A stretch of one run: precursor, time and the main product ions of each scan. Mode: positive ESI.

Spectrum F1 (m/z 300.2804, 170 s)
MZ, norm. int.
111.083, 3
140.073, 3
140.145, 7
153.025, 3
156.080, 4
162.977, 3
165.089, 3
171.129, 3
173.058, 3
173.095, 3
180.982, 3
182.049, 3
190.047, 3
215.103, 3
221.080, 3
221.112, 3
222.009, 3
223.093, 4
225.118, 3
227.110, 4
239.232, 4
255.954, 3
263.728, 3
264.839, 4
266.035, 3
270.107, 3
276.264, 3
300.279, 100

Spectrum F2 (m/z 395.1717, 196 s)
MZ, norm. int.
143.940, 6
146.051, 5
149.019, 5
180.134, 6
180.981, 7
215.121, 6
216.064, 6
223.088, 6
235.133, 6
239.146, 7
242.102, 8
265.140, 7
267.087, 6
271.168, 6
289.910, 7
293.114, 7
304.131, 6
312.682, 6
315.094, 6
320.120, 14
328.162, 6
352.893, 6
357.159, 6
377.280, 6
380.080, 5
384.359, 6
393.217, 8
395.167, 100

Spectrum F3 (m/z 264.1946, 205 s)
MZ, norm. int.
65.922, 6
105.067, 5
107.092, 6
111.043, 5
122.069, 6
136.041, 6
141.021, 8
149.133, 6
171.066, 6
175.027, 5
177.092, 6
181.086, 6
185.125, 6
193.001, 6
193.082, 10
219.117, 6
221.040, 7
223.180, 12
223.941, 6
227.155, 7
231.100, 5
237.073, 6
238.015, 6
246.129, 7
247.141, 7
248.147, 6
262.126, 11
264.191, 100

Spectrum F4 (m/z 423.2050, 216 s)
MZ, norm. int.
125.104, 48
131.138, 61
140.987, 47
157.016, 38
179.075, 37
188.079, 42
193.120, 42
225.023, 50
238.137, 45
243.939, 42
253.070, 36
277.121, 43
279.118, 47
286.086, 44
300.187, 40
311.188, 68
313.044, 36
313.118, 50
313.171, 37
313.209, 46
325.172, 43
327.213, 75
331.207, 45
343.096, 39
349.163, 45
381.143, 100
383.128, 38
421.165, 39

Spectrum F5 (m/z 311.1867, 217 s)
MZ, norm. int.
77.995, 17
137.019, 66
137.095, 35
139.035, 17
157.110, 19
160.085, 19
185.143, 19
190.099, 17
207.136, 25
209.086, 26
209.115, 17
221.151, 100
222.151, 28
234.119, 17
235.125, 19
235.165, 34
241.164, 20
249.104, 18
256.807, 18
261.150, 22
263.163, 42
268.096, 17
275.203, 36
277.174, 22
293.169, 17
293.212, 19
309.173, 23
309.204, 54

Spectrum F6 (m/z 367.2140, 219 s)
MZ, norm. int.
151.042, 5
151.071, 4
153.088, 4
157.108, 6
165.088, 7
166.099, 4
186.089, 4
204.158, 5
205.120, 7
207.099, 41
208.099, 5
221.115, 19
222.118, 4
235.127, 7
241.178, 5
265.071, 6
279.122, 9
286.312, 5
295.120, 6
313.135, 5
315.192, 5
317.209, 6
333.203, 45
334.204, 11
349.192, 6
365.184, 5
365.358, 4
367.209, 100

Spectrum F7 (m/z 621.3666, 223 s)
MZ, norm. int.
115.015, 8
120.020, 7
133.064, 6
159.001, 20
208.103, 6
239.141, 7
259.098, 6
271.153, 7
279.195, 7
286.113, 7
301.138, 6
301.177, 6
309.207, 7
314.175, 7
315.155, 20
327.211, 11
331.188, 8
333.164, 100
334.166, 29
335.223, 11
348.223, 6
349.192, 16
351.211, 8
356.196, 6
372.129, 7
376.113, 7
415.208, 6
535.904, 7

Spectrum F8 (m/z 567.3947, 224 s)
MZ, norm. int.
56.983, 4
165.155, 4
179.139, 4
207.099, 5
221.148, 6
226.947, 4
246.073, 4
265.152, 4
267.142, 5
279.197, 4
280.183, 4
281.173, 13
293.176, 6
293.211, 5
295.188, 100
295.291, 5
296.189, 20
297.203, 6
299.112, 4
311.184, 8
313.193, 5
360.185, 4
407.218, 4
422.252, 4
455.216, 4
483.231, 4
501.297, 4
565.312, 4

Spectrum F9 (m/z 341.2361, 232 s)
MZ, norm. int.
109.098, 48
130.837, 50
139.070, 51
145.066, 47
171.044, 51
181.085, 48
184.026, 51
206.089, 51
213.098, 91
214.102, 52
223.165, 68
237.121, 51
245.127, 48
255.120, 50
261.148, 100
263.178, 50
264.985, 62
267.095, 51
267.160, 52
271.038, 50
287.141, 50
289.078, 50
289.139, 52
292.186, 87
297.207, 79
311.161, 90
315.148, 71
323.215, 50

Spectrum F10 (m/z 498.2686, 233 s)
MZ, norm. int.
123.035, 37
141.957, 37
146.057, 29
164.070, 39
176.072, 35
189.160, 29
202.081, 50
222.017, 34
248.126, 48
274.169, 30
278.212, 46
283.095, 49
302.108, 29
305.981, 37
313.183, 31
324.098, 100
333.686, 30
396.711, 31
397.092, 31
398.183, 37
408.168, 33
434.917, 29
450.238, 51
467.204, 35
480.254, 61
495.416, 37
496.223, 68
496.254, 31

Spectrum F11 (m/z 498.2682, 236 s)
MZ, norm. int.
109.069, 7
123.119, 6
124.055, 6
135.084, 6
165.088, 6
191.095, 7
202.080, 6
209.157, 7
226.946, 8
247.119, 6
248.129, 15
278.210, 7
279.160, 7
284.982, 6
295.190, 13
315.078, 8
320.173, 7
324.094, 8
347.668, 6
359.137, 7
363.222, 7
369.457, 9
390.069, 6
442.424, 7
478.098, 6
480.248, 17
481.266, 7
498.261, 100

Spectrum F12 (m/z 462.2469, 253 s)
MZ, norm. int.
122.978, 52
140.121, 54
145.097, 56
153.119, 72
155.034, 71
220.085, 62
235.127, 66
239.178, 55
243.047, 65
262.059, 70
287.166, 70
291.155, 56
334.196, 65
337.105, 52
342.972, 71
351.031, 67
387.186, 81
388.111, 51
389.170, 71
398.255, 57
407.092, 56
414.184, 72
439.190, 65
441.984, 52
446.199, 100
448.210, 86
459.096, 61
460.209, 56

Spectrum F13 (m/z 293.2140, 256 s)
MZ, norm. int.
91.059, 6
117.068, 5
127.052, 4
131.080, 5
135.119, 5
145.104, 5
160.133, 12
161.103, 4
162.972, 5
173.135, 4
180.164, 5
181.100, 5
193.084, 47
194.080, 7
210.151, 5
211.147, 5
217.079, 5
217.197, 8
219.146, 6
247.181, 5
247.954, 4
273.186, 7
273.227, 4
277.221, 12
291.155, 4
291.194, 12
291.223, 5
293.210, 100

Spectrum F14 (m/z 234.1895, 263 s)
MZ, norm. int.
67.059, 25
105.033, 100
105.073, 27
129.151, 26
131.085, 26
134.119, 21
135.052, 48
137.131, 24
138.967, 29
149.103, 23
149.135, 23
157.012, 23
159.111, 28
164.049, 28
165.083, 26
173.140, 22
178.118, 59
191.180, 26
192.150, 23
199.023, 23
200.982, 27
201.090, 26
211.070, 30
212.138, 29
213.078, 24
217.193, 39
218.199, 26
227.063, 27

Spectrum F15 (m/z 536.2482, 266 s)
MZ, norm. int.
101.029, 56
205.122, 61
220.934, 61
239.142, 65
256.161, 70
265.108, 54
275.191, 61
278.220, 54
287.069, 60
298.169, 55
305.244, 54
308.842, 74
309.196, 69
338.085, 74
349.165, 57
364.836, 67
375.236, 55
384.142, 60
395.745, 62
407.120, 61
428.934, 65
454.289, 61
455.494, 62
458.050, 55
458.242, 71
463.094, 54
532.930, 65
533.290, 100

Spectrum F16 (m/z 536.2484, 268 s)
MZ, norm. int.
195.002, 56
210.989, 63
226.952, 62
265.176, 62
267.079, 53
277.172, 46
300.144, 46
305.205, 44
309.209, 51
310.205, 44
322.235, 41
334.181, 51
345.165, 42
379.192, 58
405.231, 58
412.275, 60
428.353, 42
443.504, 49
456.146, 45
465.765, 49
470.040, 40
483.364, 47
485.888, 52
518.227, 100
533.063, 51
533.105, 42
533.367, 53
533.739, 43

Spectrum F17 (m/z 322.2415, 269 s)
MZ, norm. int.
109.063, 44
140.982, 51
146.977, 44
161.128, 49
164.118, 58
164.963, 48
173.133, 48
175.147, 49
176.937, 54
179.066, 44
180.983, 43
191.172, 43
196.006, 43
202.036, 47
212.118, 47
212.994, 53
232.113, 56
238.748, 62
241.131, 49
262.201, 49
267.008, 47
271.169, 48
275.033, 47
281.176, 47
303.234, 53
304.235, 100
307.191, 44
320.145, 51

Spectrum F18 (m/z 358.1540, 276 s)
MZ, norm. int.
107.083, 34
137.057, 40
155.041, 33
183.037, 32
186.033, 100
187.032, 84
196.105, 38
197.049, 36
197.787, 38
199.074, 38
201.126, 42
202.044, 38
203.118, 32
216.095, 34
218.047, 34
223.030, 41
244.086, 37
249.115, 39
253.937, 33
278.151, 34
278.214, 38
279.194, 34
288.922, 41
292.158, 34
313.204, 33
315.157, 59
318.225, 34
328.123, 35

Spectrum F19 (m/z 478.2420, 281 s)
MZ, norm. int.
55.954, 21
101.041, 20
137.064, 19
182.080, 19
186.940, 19
206.037, 22
227.090, 31
228.099, 29
262.030, 18
263.069, 35
265.063, 22
279.151, 19
304.072, 44
306.069, 30
309.175, 21
325.171, 19
371.135, 20
371.161, 18
387.939, 22
392.692, 22
421.462, 20
428.197, 19
429.195, 25
431.222, 18
460.222, 100
461.225, 35
462.217, 26
463.222, 24

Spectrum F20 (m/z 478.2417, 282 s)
MZ, norm. int.
211.055, 19
227.095, 24
247.090, 17
253.811, 16
263.065, 38
304.069, 51
305.071, 13
306.069, 15
307.086, 22
325.163, 22
343.176, 18
350.208, 13
372.048, 13
405.172, 17
425.693, 13
428.194, 56
429.194, 29
430.214, 31
442.202, 15
446.201, 18
448.085, 13
448.204, 15
452.205, 13
460.222, 100
461.222, 66
462.220, 25
475.799, 14
476.280, 15

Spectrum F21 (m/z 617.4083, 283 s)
MZ, norm. int.
145.021, 8
146.026, 8
188.079, 14
203.078, 8
205.079, 15
209.044, 10
212.048, 8
220.033, 8
257.119, 9
265.099, 9
275.152, 9
287.140, 8
291.160, 8
295.156, 9
311.149, 9
313.175, 9
314.209, 8
317.236, 8
329.162, 9
331.187, 100
332.187, 21
333.206, 10
342.027, 8
345.188, 11
348.215, 9
467.223, 10
503.311, 8
605.215, 9

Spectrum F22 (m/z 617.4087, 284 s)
MZ, norm. int.
103.988, 12
118.865, 10
176.025, 10
187.040, 10
217.075, 10
262.020, 9
268.160, 11
304.049, 11
306.138, 12
309.204, 17
310.201, 9
313.177, 19
315.159, 9
317.218, 9
325.169, 10
331.185, 100
332.189, 29
333.195, 14
344.197, 11
392.215, 10
396.998, 9
413.254, 9
444.012, 10
476.225, 10
476.729, 12
482.245, 10
577.206, 9
615.380, 11

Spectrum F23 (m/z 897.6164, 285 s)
MZ, norm. int.
188.117, 11
199.066, 26
211.066, 24
212.063, 11
217.076, 18
225.073, 18
229.073, 73
230.077, 14
247.087, 40
248.971, 10
251.057, 10
307.159, 32
308.158, 17
325.169, 69
326.181, 20
343.180, 29
344.184, 20
383.174, 22
459.197, 10
478.222, 11
479.275, 21
480.261, 13
576.365, 15
611.383, 100
612.387, 24
613.394, 13
614.405, 11
897.606, 16

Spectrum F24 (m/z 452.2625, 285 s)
MZ, norm. int.
97.062, 6
122.082, 6
123.115, 6
127.038, 6
133.063, 7
136.073, 6
137.054, 5
151.007, 6
156.059, 7
161.063, 5
164.026, 6
164.069, 12
168.056, 7
169.037, 8
182.034, 9
183.021, 13
200.048, 10
218.056, 33
260.206, 5
261.045, 6
307.155, 6
314.127, 5
325.179, 8
354.124, 6
367.119, 6
415.331, 6
423.203, 5
424.223, 100

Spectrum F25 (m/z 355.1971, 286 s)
MZ, norm. int.
101.001, 42
121.915, 37
135.114, 42
181.020, 44
195.073, 44
211.068, 40
213.066, 40
217.066, 43
229.080, 77
261.089, 50
261.186, 42
265.053, 41
270.239, 44
277.126, 44
277.177, 40
279.190, 82
298.148, 37
307.161, 45
314.219, 39
315.148, 48
325.178, 100
325.996, 37
329.198, 37
337.203, 42
337.244, 44
341.801, 44
353.188, 54
353.226, 58

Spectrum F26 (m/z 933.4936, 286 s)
MZ, norm. int.
211.063, 1
304.072, 4
305.079, 1
306.072, 1
460.222, 2
476.218, 2
478.233, 100
479.234, 33
480.230, 33
481.233, 7
482.239, 1

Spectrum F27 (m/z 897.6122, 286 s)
MZ, norm. int.
211.064, 85
225.079, 9
229.074, 53
230.079, 15
243.092, 14
247.085, 25
248.089, 9
275.125, 9
307.159, 60
308.163, 14
313.172, 12
325.167, 70
326.169, 16
331.181, 11
343.178, 61
344.178, 10
361.188, 10
371.172, 10
383.177, 18
479.268, 36
480.230, 8
480.272, 13
501.243, 9
575.364, 12
611.382, 100
612.385, 34
613.392, 11
617.392, 10

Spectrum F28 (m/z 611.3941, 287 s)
MZ, norm. int.
142.128, 6
199.064, 15
201.075, 15
211.064, 55
212.064, 10
217.076, 9
223.062, 10
227.060, 9
229.075, 95
230.076, 14
238.861, 7
243.097, 6
247.083, 42
248.085, 16
307.156, 61
308.161, 15
325.167, 100
325.232, 10
326.172, 19
326.229, 7
327.173, 13
343.179, 58
343.260, 7
344.181, 12
361.187, 8
371.170, 7
383.176, 15
479.266, 15

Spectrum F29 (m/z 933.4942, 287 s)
MZ, norm. int.
304.070, 4
306.070, 1
460.220, 2
478.233, 100
479.236, 23
480.230, 31
481.232, 7

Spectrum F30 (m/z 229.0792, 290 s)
MZ, norm. int.
57.898, 10
111.979, 11
113.039, 15
130.998, 10
132.997, 11
135.077, 11
145.956, 10
155.036, 11
163.061, 14
164.939, 11
165.021, 10
167.039, 12
181.054, 21
183.072, 20
183.147, 12
186.062, 13
186.955, 11
199.064, 17
202.039, 12
208.094, 11
210.117, 12
211.064, 100
217.070, 12
219.121, 11
223.062, 11
227.051, 13
227.094, 11
227.159, 10

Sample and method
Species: Cyanobacteria
MS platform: maXis
Preparation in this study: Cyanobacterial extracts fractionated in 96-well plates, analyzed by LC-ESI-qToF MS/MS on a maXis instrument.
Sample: method: LC-ESI-qToF MS/MS, maXis
Dataset: Cyanobacteria
